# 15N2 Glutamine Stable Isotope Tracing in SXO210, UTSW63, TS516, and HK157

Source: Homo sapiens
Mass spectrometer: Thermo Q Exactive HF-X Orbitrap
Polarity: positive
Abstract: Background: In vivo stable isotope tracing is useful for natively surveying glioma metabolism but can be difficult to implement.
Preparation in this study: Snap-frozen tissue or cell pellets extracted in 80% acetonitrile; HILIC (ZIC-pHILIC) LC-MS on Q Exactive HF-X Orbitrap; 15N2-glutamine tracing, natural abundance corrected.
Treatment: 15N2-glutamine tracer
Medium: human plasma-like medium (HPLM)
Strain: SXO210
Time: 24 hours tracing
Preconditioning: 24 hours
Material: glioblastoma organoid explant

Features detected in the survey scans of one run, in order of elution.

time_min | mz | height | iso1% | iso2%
2.75 | 218.174 | 1.7e5 | - | -
2.75 | 244.263 | 1.4e5 | - | -
2.75 | 206.066 | 9.8e4 | - | -
2.77 | 431.391 | 6.3e5 | - | -
2.77 | 148.100 | 6.2e5 | - | -
2.77 | 304.396 | 5.0e5 | - | -
2.77 | 231.142 | 2.4e5 | - | -
2.77 | 328.159 | 2.4e5 | - | -
2.77 | 794.603 | 1.6e5 | - | -
2.77 | 300.470 | 1.5e5 | - | -
2.77 | 143.117 | 1.4e5 | - | -
2.77 | 302.905 | 1.4e5 | - | -
2.77 | 330.315 | 1.4e5 | - | -
2.77 | 735.571 | 1.4e5 | - | -
2.77 | 762.590 | 1.3e5 | - | -
2.77 | 168.122 | 1.0e5 | - | -
2.79 | 376.356 | 3.4e5 | - | -
2.79 | 279.092 | 1.9e5 | - | -
2.79 | 470.367 | 1.8e5 | - | -
2.79 | 81.988 | 1.6e5 | - | -
2.79 | 114.073 | 1.1e5 | - | -
2.81 | 332.319 | 2.9e5 | - | -
2.81 | 266.138 | 1.1e5 | - | -
2.81 | 733.555 | 9.1e4 | - | -
2.83 | 423.181 | 4.8e5 | - | -
2.83 | 194.084 | 1.6e5 | - | -
2.83 | 558.418 | 1.5e5 | - | -
2.83 | 127.086 | 1.4e5 | - | -
2.83 | 251.053 | 1.2e5 | - | -
2.83 | 424.361 | 1.2e5 | - | -
2.83 | 372.100 | 1.0e5 | - | -
2.83 | 421.199 | 9.3e4 | - | -
2.83 | 603.532 | 9.2e4 | - | -
2.85 | 249.144 | 3.8e5 | - | -
2.85 | 126.102 | 2.6e5 | - | -
2.85 | 660.487 | 2.0e5 | - | -
2.85 | 158.153 | 2.0e5 | - | -
2.85 | 123.079 | 1.8e5 | - | -
2.85 | 304.275 | 1.6e5 | - | -
2.85 | 152.047 | 1.4e5 | - | -
